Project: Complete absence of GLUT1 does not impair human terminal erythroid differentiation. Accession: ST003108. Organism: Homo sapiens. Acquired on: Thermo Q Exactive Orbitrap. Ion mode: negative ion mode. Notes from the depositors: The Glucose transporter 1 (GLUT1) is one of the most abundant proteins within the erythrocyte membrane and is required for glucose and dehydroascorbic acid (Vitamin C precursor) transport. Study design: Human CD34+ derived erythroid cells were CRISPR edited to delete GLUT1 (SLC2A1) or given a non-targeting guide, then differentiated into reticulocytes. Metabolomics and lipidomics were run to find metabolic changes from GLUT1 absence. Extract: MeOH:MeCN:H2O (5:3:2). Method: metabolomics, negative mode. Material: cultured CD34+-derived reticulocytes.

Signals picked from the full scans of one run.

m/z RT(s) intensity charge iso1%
527.9706 239 1.1e4 - -
320.8614 239 7.0e3 - -
278.9319 239 5.7e3 - -
178.8874 239 5.4e3 - -
220.9358 239 5.3e3 - -
266.9418 239 2.8e3 - -
298.9316 239 2.6e3 - -
198.9308 240 8.1e3 - -
302.9162 240 6.9e3 - -
302.9392 240 3.2e3 - -
156.9199 240 4.1e4 - -
178.9717 240 3.4e4 - -
118.9501 240 1.1e4 - -
196.8683 240 9.3e3 - -
260.9756 240 5.9e3 - -
186.9381 240 5.2e3 - -
308.9160 240 3.6e3 - -
158.9430 240 3.5e3 - -
192.9721 240 2.9e3 - -
138.9402 240 2.5e3 - -
220.9130 241 3.3e4 - -
220.9440 241 1.9e4 - -
282.9578 241 1.5e4 - -
138.9976 241 9.5e3 - -
268.9421 241 8.5e3 - -
198.8916 241 5.4e3 - -
121.9426 241 5.0e3 - -
224.9153 241 4.5e3 - -
260.8484 241 4.5e3 - -
288.8876 241 4.2e3 - -
159.9380 241 4.1e3 - -
218.8949 241 3.6e3 - -
386.9428 241 3.5e3 - -
260.8924 241 3.3e3 - -
186.9286 241 3.3e3 - -
246.9599 241 3.3e3 - -
342.9090 241 3.2e3 - -
331.9587 241 2.8e3 - -
100.0082 241 2.8e3 - -
344.8749 241 2.7e3 - -
246.8977 241 1.3e4 - -
262.9550 241 1.1e4 - -
302.9476 241 6.5e3 - -
221.9131 241 3.8e3 - -
200.8885 241 3.2e3 - -
184.0476 241 3.1e3 - -
198.9357 241 2.9e3 - -
352.9456 242 2.0e4 - -
458.9098 242 7.7e3 - -
392.8808 242 7.7e3 - -
434.9485 242 7.0e3 - -
129.9744 242 6.6e3 - -
326.8778 242 6.2e3 - -
368.9193 242 5.8e3 - -
258.9130 242 5.7e3 - -
178.9782 242 5.2e3 - -
129.0180 242 3.8e3 - -
305.0231 242 3.6e3 - -
354.8593 242 3.6e3 - -
144.9742 242 3.5e3 - -
198.8654 242 3.4e3 - -
249.9555 242 3.1e3 - -
330.8981 242 2.9e3 - -
342.8531 242 2.7e3 - -
368.8364 242 2.4e3 - -
128.9792 242 2.3e3 - -
286.9737 242 3.8e4 1 7
310.9350 242 3.4e4 - -
334.8961 242 2.2e4 - -
134.9718 242 2.0e4 - -
328.9843 242 1.9e4 - -
206.8972 242 1.9e4 - -
294.9035 242 1.8e4 - -
286.9163 242 1.4e4 - -
326.9088 242 1.3e4 - -
286.8904 242 1.2e4 - -
400.8678 242 1.2e4 - -
160.9344 242 1.2e4 - -
392.9380 242 1.1e4 - -
416.8992 242 1.1e4 - -
368.9768 242 1.1e4 - -
310.8776 242 1.0e4 - -
208.9204 242 9.3e3 - -
224.9333 242 8.9e3 - -
344.9320 242 7.2e3 - -
378.9223 242 7.2e3 - -
108.0052 242 6.8e3 - -
482.8709 242 6.2e3 - -
368.8934 242 6.0e3 - -
264.9264 242 5.0e3 - -
184.9150 242 4.9e3 - -
350.8389 242 4.5e3 - -
320.9135 242 4.4e3 - -
164.9629 242 4.4e3 - -
344.9581 242 4.1e3 - -
288.9319 242 4.0e3 - -
291.0074 242 3.9e3 - -
372.9271 242 3.8e3 - -
392.8549 242 3.6e3 - -
278.9031 242 3.6e3 - -
314.8854 242 3.5e3 - -
426.9350 242 3.5e3 - -
450.9797 242 3.1e3 - -
216.9021 242 2.9e3 - -
396.8885 242 2.8e3 - -
306.9190 242 2.8e3 - -
378.8647 242 2.6e3 - -
460.9254 242 2.5e3 - -
245.8747 242 2.5e3 - -
320.8877 242 2.5e3 - -
246.9809 243 7.2e4 1 7
84.9891 243 6.9e4 - -
181.0085 243 5.8e4 1 5
270.9424 243 4.9e4 1 5
232.9651 243 4.5e4 1 8
188.9384 243 3.7e4 - -
176.9827 243 3.5e4 - -
180.9252 243 3.3e4 - -
166.9927 243 3.2e4 - -
100.9841 243 3.0e4 - -
222.9363 243 2.8e4 - -
102.9553 243 2.7e4 - -
244.9629 243 2.5e4 - -
272.9580 243 2.3e4 - -
178.9020 243 2.3e4 - -
204.9126 243 2.0e4 - -
262.9291 243 1.9e4 - -
164.9560 243 1.9e4 - -
376.9066 243 1.8e4 - -
244.9055 243 1.8e4 - -
256.9266 243 1.8e4 - -
122.9661 243 1.7e4 - -
244.8745 243 1.6e4 - -
304.9398 243 1.5e4 - -
200.9539 243 1.5e4 - -
182.9877 243 1.4e4 - -
314.9687 243 1.4e4 - -
164.9770 243 1.4e4 - -
296.9192 243 1.4e4 - -
178.9330 243 1.3e4 - -
260.9055 243 1.3e4 - -
220.9182 243 1.2e4 - -
338.9297 243 1.0e4 - -
240.9464 243 1.0e4 - -
328.9009 243 9.9e3 - -
230.9471 243 9.7e3 - -
223.0198 243 8.4e3 - -
290.9243 243 6.8e3 - -
202.9519 243 6.8e3 - -
284.8672 243 6.6e3 - -
272.9006 243 6.3e3 - -
156.9638 243 6.2e3 - -
142.9949 243 5.9e3 - -
416.8417 243 5.6e3 - -
258.9423 243 5.5e3 - -
408.9118 243 5.4e3 - -
263.0124 243 5.4e3 - -
300.9529 243 5.3e3 - -
326.9662 243 5.0e3 - -
432.8732 243 4.9e3 - -
410.9043 243 4.8e3 - -
238.8845 243 4.7e3 - -
288.9010 243 4.6e3 - -
236.8611 243 4.5e3 - -
262.8717 243 4.5e3 - -
420.9329 243 4.5e3 - -
207.9444 243 4.4e3 - -
364.9607 243 4.4e3 - -
312.8931 243 3.9e3 - -
396.9716 243 3.7e3 - -
306.9369 243 3.7e3 - -
226.9310 243 3.5e3 - -
350.9450 243 3.0e3 - -
247.9374 243 2.8e3 - -
142.9480 243 2.3e3 - -
312.9143 243 2.0e3 - -
190.9541 243 5.4e4 - -
268.9243 243 2.7e4 - -
162.9668 243 2.0e4 - -
218.9494 243 1.5e4 - -
143.9902 243 1.5e4 - -
152.9770 243 1.1e4 - -
104.9524 243 8.9e3 - -
350.8699 243 8.9e3 - -
352.8627 243 7.7e3 - -
209.0036 243 7.7e3 - -
206.9283 243 7.2e3 - -
248.9392 243 7.0e3 - -
150.9613 243 5.9e3 - -
206.9492 243 5.1e3 - -
194.9879 243 4.9e3 - -
345.0156 243 4.8e3 - -
248.8947 243 4.7e3 - -
331.0000 243 4.6e3 - -
248.9966 243 4.5e3 - -
410.9873 243 4.3e3 - -
434.8657 243 4.1e3 - -
444.8940 243 4.1e3 - -
440.8601 243 3.7e3 - -
222.9154 243 3.6e3 - -
